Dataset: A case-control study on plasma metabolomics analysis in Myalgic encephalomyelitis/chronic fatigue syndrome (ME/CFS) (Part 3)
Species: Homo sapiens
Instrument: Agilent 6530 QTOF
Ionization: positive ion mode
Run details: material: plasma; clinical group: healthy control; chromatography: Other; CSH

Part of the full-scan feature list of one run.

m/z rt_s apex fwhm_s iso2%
173.077 5 2.4e3 3 -
217.105 6 2.3e3 5 -
224.128 7 2.4e3 9 -
150.104 7 2.4e3 4 -
152.049 8 3.5e3 2 -
241.219 8 3.1e3 4 -
157.109 8 2.6e3 5 -
218.125 9 2.4e3 7 -
140.076 10 2.7e3 7 -
272.263 11 3.8e3 10 -
222.116 11 3.2e3 4 -
125.087 12 6.7e3 9 -
276.199 13 3.7e3 14 -
391.284 14 2.3e3 4 -
162.116 15 3.2e3 9 -
168.119 15 3.0e3 13 -
167.101 16 2.3e3 6 -
214.088 16 3.9e3 6 -
272.259 17 3.5e3 10 -
270.022 17 3.1e3 20 -
157.112 17 2.5e3 5 -
308.203 18 2.7e3 7 -
222.117 19 3.7e3 6 -
144.119 20 2.7e3 6 -
222.113 20 3.2e3 6 -
139.118 21 3.2e3 4 -
241.220 21 3.1e3 11 -
242.122 21 5.2e3 16 -
165.111 22 4.6e3 7 -
218.120 22 3.2e3 9 -
350.299 23 7.0e3 20 -
380.279 23 3.3e3 5 -
276.199 23 3.1e3 3 -
136.069 23 2.5e3 3 -
125.091 23 7.0e3 9 -
139.122 24 3.1e3 6 -
351.307 25 2.5e3 5 -
205.187 25 2.4e3 9 -
338.092 25 3.6e3 3 -
226.207 25 2.9e3 4 -
258.101 26 5.7e3 5 -
164.126 27 1.1e4 1 -
144.103 27 8.5e3 2 -
204.120 27 4.1e3 3 -
158.106 27 2.3e3 3 -
140.072 27 8.2e3 3 -
261.132 27 7.8e3 2 -
202.177 27 7.1e3 4 -
564.358 27 4.6e3 3 -
349.185 27 4.0e3 3 -
120.098 27 3.9e3 4 -
608.386 27 2.7e3 4 -
283.175 28 9.5e3 2 -
520.330 28 6.9e3 5 -
127.082 28 2.4e3 10 -
241.210 28 4.8e3 5 -
327.202 28 3.3e3 3 -
696.434 28 2.3e3 1 -
165.114 29 7.9e3 4 -
179.123 29 5.4e3 4 -
170.116 29 3.8e3 2 -
136.075 29 2.9e3 4 -
390.272 29 2.4e3 3 -
155.151 29 5.8e3 4 -
255.231 29 3.8e3 26 -
283.260 29 3.0e3 7 -
208.136 30 3.4e3 4 -
155.103 30 2.6e3 4 -
242.124 30 7.2e3 6 -
125.986 30 5.4e3 28 -
167.105 30 4.3e3 6 -
135.085 30 3.4e3 8 -
310.200 31 6.2e3 2 -
258.099 31 5.3e3 17 -
380.276 31 2.7e3 6 -
271.155 31 4.3e3 5 -
350.301 31 3.6e3 3 -
120.093 31 2.9e3 7 -
221.147 31 2.8e3 4 -
273.165 32 1.1e4 3 -
214.091 32 4.1e3 22 -
255.228 32 3.6e3 6 -
227.198 32 7.7e3 4 -
232.153 32 7.6e3 2 -
266.175 32 6.4e3 3 -
306.190 32 5.8e3 3 -
276.200 32 4.0e3 4 -
391.284 32 2.8e3 5 -
185.121 32 2.8e3 4 -
184.115 32 2.4e3 4 -
224.184 33 1.1e4 2 -
331.294 33 9.7e3 3 -
313.191 33 6.5e3 3 -
167.013 33 4.4e3 11 -
455.191 33 2.8e3 2 -
390.281 33 2.4e3 3 -
300.151 33 8.0e3 3 -
229.139 33 4.0e3 2 -
167.101 33 2.8e3 5 -
199.135 33 2.4e3 5 -
264.181 34 4.5e3 4 -
165.115 35 4.6e3 6 -
130.102 35 3.0e3 3 -
196.134 35 2.4e3 4 -
298.202 35 7.2e3 2 -
162.119 35 3.6e3 2 -
275.276 36 5.8e3 33 -
193.157 36 8.8e3 3 -
296.233 36 7.7e3 5 -
287.254 36 5.8e3 5 -
301.285 36 5.8e3 4 -
233.173 36 4.3e3 2 -
175.146 36 3.6e3 3 -
292.175 37 8.5e3 3 -
283.179 37 5.4e3 4 -
330.326 37 3.1e3 4 -
286.255 38 2.4e3 5 -
242.121 39 5.1e3 20 -
152.049 39 3.5e3 4 -
287.084 39 5.6e3 3 -
357.955 39 4.4e3 2 -
316.928 39 3.3e3 2 -
242.215 39 2.9e3 7 -
288.088 39 2.6e3 2 -
205.187 39 2.5e3 7 -
269.200 40 1.1e4 3 -
212.193 40 3.5e3 7 -
254.213 41 3.0e3 5 -
162.115 41 3.0e3 3 -
270.022 41 2.3e3 9 -
343.292 41 7.2e3 3 -
241.218 41 3.8e3 4 -
342.266 41 3.6e3 2 -
139.108 41 3.5e3 6 -
168.121 41 2.9e3 5 -
226.201 42 9.0e3 2 -
312.299 42 7.1e3 2 -
362.231 42 5.2e3 2 -
367.267 42 2.7e3 13 -
139.117 42 3.5e3 4 -
138.124 43 5.3e3 21 -
255.231 43 3.8e3 7 -
246.241 43 2.9e3 8 -
237.168 43 2.7e3 4 -
272.261 43 5.0e3 3 -
323.188 44 5.6e3 3 -
228.106 44 3.2e3 7 -
249.203 45 4.8e3 4 -
167.015 45 3.9e3 15 -
217.104 45 2.9e3 2 -
123.083 45 2.8e3 10 -
300.286 45 7.7e3 13 -
366.263 45 6.1e3 24 -
368.279 45 4.6e3 2 -
320.127 45 2.3e3 3 -
200.074 46 6.0e3 14 -
270.203 46 3.5e3 4 -
204.122 46 2.4e3 2 -
205.190 46 2.3e3 5 -
239.153 46 3.2e3 5 -
136.072 46 2.9e3 6 -
344.277 47 6.8e3 2 -
301.283 47 4.1e3 3 -
283.260 47 3.8e3 42 -
363.261 47 9.1e3 3 -
420.273 47 7.6e3 3 -
368.274 47 2.7e3 3 -
258.103 48 5.2e3 4 -
301.289 48 3.0e3 5 -
167.106 48 2.9e3 6 -
322.222 48 4.1e3 3 -
308.209 48 3.0e3 7 -
255.231 49 3.9e3 10 -
380.282 49 2.7e3 6 -
144.112 49 2.6e3 10 -
302.147 49 2.5e3 14 -
224.129 49 2.4e3 2 -
250.987 50 7.0e3 18 -
280.162 50 6.4e3 15 -
165.113 50 5.7e3 33 -
212.193 50 4.2e3 19 -
140.077 51 3.5e3 6 -
231.149 51 3.2e3 4 -
383.327 51 2.9e3 14 -
149.076 51 2.5e3 5 -
214.252 51 1.0e4 2 -
391.283 51 2.6e3 9 -
228.101 51 2.5e3 3 -
272.258 52 4.3e3 11 -
139.118 52 3.7e3 7 -
241.219 52 4.0e3 4 -
273.167 53 5.5e3 3 -
191.176 53 3.8e3 2 -
263.219 53 4.2e3 3 -
239.149 53 3.4e3 4 -
332.275 54 6.6e3 3 -
230.246 54 7.9e3 4 -
370.295 54 5.8e3 4 -
297.239 54 3.2e3 3 -
376.306 55 4.8e3 3 -
274.035 55 9.4e3 3 -
228.106 55 3.7e3 3 -
233.113 56 5.6e3 3 -
167.105 56 3.3e3 3 -
350.302 56 7.3e3 11 -
323.196 56 6.2e3 20 -
280.165 57 3.8e3 5 -
140.080 57 2.7e3 5 -
250.988 57 6.9e3 12 -
200.075 57 5.1e3 5 -
272.263 57 4.4e3 6 -
924.016 57 3.6e3 22 -
270.204 58 3.5e3 5 -
239.149 58 3.4e3 12 -
542.323 58 6.4e3 3 -
139.122 58 3.2e3 4 -
275.275 59 5.7e3 22 -
214.091 59 4.8e3 6 -
301.144 59 4.7e3 11 -
228.201 59 4.5e3 7 -
338.091 59 2.6e3 28 -
518.326 59 4.1e3 3 -
226.209 59 4.1e3 15 -
162.118 59 3.4e3 10 -
367.265 59 2.7e3 9 -
270.022 59 2.6e3 9 -
130.101 60 3.5e3 3 -
145.086 60 2.6e3 3 -
138.126 60 5.2e3 17 -
346.234 60 3.0e3 3 -
240.228 61 2.8e3 4 -
146.155 61 2.6e3 5 -
217.111 61 2.3e3 4 -
518.323 61 4.0e3 3 -
316.228 62 7.9e3 3 -
230.139 62 7.9e3 71 -
228.197 62 3.7e3 6 -
135.081 62 4.8e3 18 -
196.132 62 3.1e3 4 -
380.277 62 2.9e3 6 -
783.494 62 2.5e3 31 -
350.295 63 7.1e3 4 -
136.068 63 3.3e3 5 -
283.180 63 2.9e3 15 -
125.092 64 7.2e3 7 -
391.285 64 2.5e3 10 -
301.148 64 5.9e3 6 -
167.100 64 2.8e3 5 -
303.305 65 5.8e3 8 -
280.161 65 5.6e3 32 -
140.082 65 2.8e3 4 -
308.208 65 2.7e3 9 -
380.283 65 2.6e3 6 -
224.127 65 2.4e3 4 -
139.122 66 4.1e3 10 -
167.013 66 3.8e3 22 -
152.054 66 3.8e3 9 -
568.326 66 3.5e3 3 -
523.492 66 2.9e3 2 -
509.477 66 3.9e3 2 -
304.299 66 2.8e3 4 -
453.226 66 2.6e3 31 -
383.325 66 2.5e3 4 -
162.119 66 2.5e3 6 -
205.085 67 1.1e4 5 -
368.291 67 7.0e3 3 -
311.205 67 4.5e3 2 -
547.923 67 3.5e3 20 -
130.101 67 3.5e3 15 -
228.104 67 3.1e3 4 -
275.275 67 5.8e3 16 -
380.275 67 2.3e3 2 -
237.169 68 3.2e3 8 -
214.089 69 4.0e3 15 -
173.078 69 2.4e3 8 -
366.265 70 8.3e3 39 -
214.193 70 2.3e3 10 -
269.201 70 5.5e3 5 -
139.059 70 2.5e3 3 -
258.099 71 5.9e3 25 -
331.282 71 2.8e3 3 -
241.219 72 3.8e3 9 -
371.248 72 9.2e3 3 -
566.322 73 2.4e3 3 -
482.324 73 9.9e3 3 -
135.082 73 4.0e3 12 -
633.229 73 3.9e3 3 -
136.070 73 2.4e3 5 -
502.297 74 6.3e3 3 -
538.457 74 5.7e3 2 -
542.320 75 8.3e3 3 -
466.294 75 6.0e3 2 -
703.161 75 3.7e3 3 -
162.119 75 3.2e3 4 -
486.356 75 6.7e3 3 -
242.121 75 4.6e3 9 -
338.094 75 2.9e3 12 -
163.099 75 2.8e3 10 -
705.155 75 2.7e3 5 -
399.255 76 1.1e4 3 -
222.113 76 5.1e3 12 -
478.295 76 8.7e3 3 -
572.337 76 5.0e3 4 -
271.224 76 2.5e3 8 -
200.073 77 6.9e3 10 -
547.924 77 3.8e3 11 -
167.013 77 2.7e3 5 -
197.175 77 2.6e3 4 -
848.515 77 2.3e3 4 -
664.459 77 4.0e3 7 -
620.435 77 3.0e3 2 -
892.546 77 2.7e3 3 -
760.463 77 2.3e3 3 -
350.301 78 7.3e3 2 -
151.096 78 5.9e3 30 -
357.260 78 5.5e3 3 -
396.330 78 4.4e3 2 -
576.410 78 2.6e3 2 -
303.307 79 5.8e3 13 -
241.222 79 4.7e3 7 -
271.218 79 2.8e3 4 -
138.125 79 4.5e3 13 -
570.356 79 3.8e3 3 -
140.077 79 3.5e3 11 -
162.116 79 3.4e3 4 -
392.366 79 2.3e3 2 -
299.261 79 2.3e3 4 -
237.172 80 2.5e3 5 -
783.499 80 2.3e3 9 -
300.146 80 1.1e4 49 -
323.201 80 4.5e3 5 -
338.091 80 2.6e3 12 -
281.162 81 6.0e3 4 -
276.197 81 3.8e3 42 -
240.226 81 3.3e3 4 -
664.467 81 3.2e3 4 -
258.278 81 2.8e3 4 -
532.901 81 2.5e3 20 -
508.340 81 2.4e3 2 -
585.227 82 5.0e3 3 -
620.438 82 4.2e3 2 -
228.202 82 3.3e3 10 -
468.305 82 3.2e3 2 -
621.206 82 2.5e3 2 -
587.225 82 2.4e3 2 -
405.287 82 2.4e3 4 -
471.378 82 6.3e3 2 -
576.408 82 2.9e3 3 -
558.480 82 2.8e3 3 -
518.318 82 2.7e3 3 -
380.281 82 2.6e3 4 -
488.359 82 2.6e3 8 -
168.117 82 2.5e3 8 -
178.121 83 7.0e3 91 -
286.270 83 4.1e3 7 -
372.344 83 4.9e3 4 -
301.285 83 2.5e3 12 -
367.265 84 3.0e3 5 -
302.151 84 2.7e3 3 -
424.341 85 1.0e4 3 -
300.287 85 8.3e3 54 -
250.987 85 5.7e3 12 -
351.306 85 2.4e3 3 -
214.095 85 2.4e3 3 -
231.144 86 2.6e3 6 -
330.334 86 2.3e3 4 -
212.193 86 5.9e3 14 -
380.276 87 2.5e3 6 -
471.377 88 3.8e3 4 -
152.050 88 3.3e3 8 -
558.480 88 2.3e3 2 -
585.227 89 1.1e4 6 -
162.118 89 5.4e3 5 -
151.095 89 4.7e3 8 -
239.150 89 4.6e3 13 -
332.328 89 6.6e3 3 -
810.599 89 4.5e3 4 -
139.121 89 4.1e3 5 -
576.283 89 3.4e3 5 -
998.148 89 3.0e3 4 -
711.273 89 2.3e3 2 -
554.392 90 1.1e4 2 -
1118.535 90 4.6e3 2 -
478.330 90 3.9e3 4 -
162.121 90 3.4e3 8 -
1116.538 90 3.4e3 2 -
1080.556 90 3.1e3 2 -
339.153 90 2.5e3 3 -
555.391 90 7.6e3 2 -
602.298 90 6.0e3 5 -
205.189 90 4.5e3 8 -
962.177 90 3.4e3 4 50
783.498 90 2.4e3 7 -
679.163 91 5.4e3 5 95
520.885 91 2.3e3 24 -
924.022 91 3.2e3 10 -
218.121 91 2.4e3 8 -
587.227 92 4.7e3 5 -
621.205 92 4.2e3 3 -
586.231 92 3.7e3 6 -
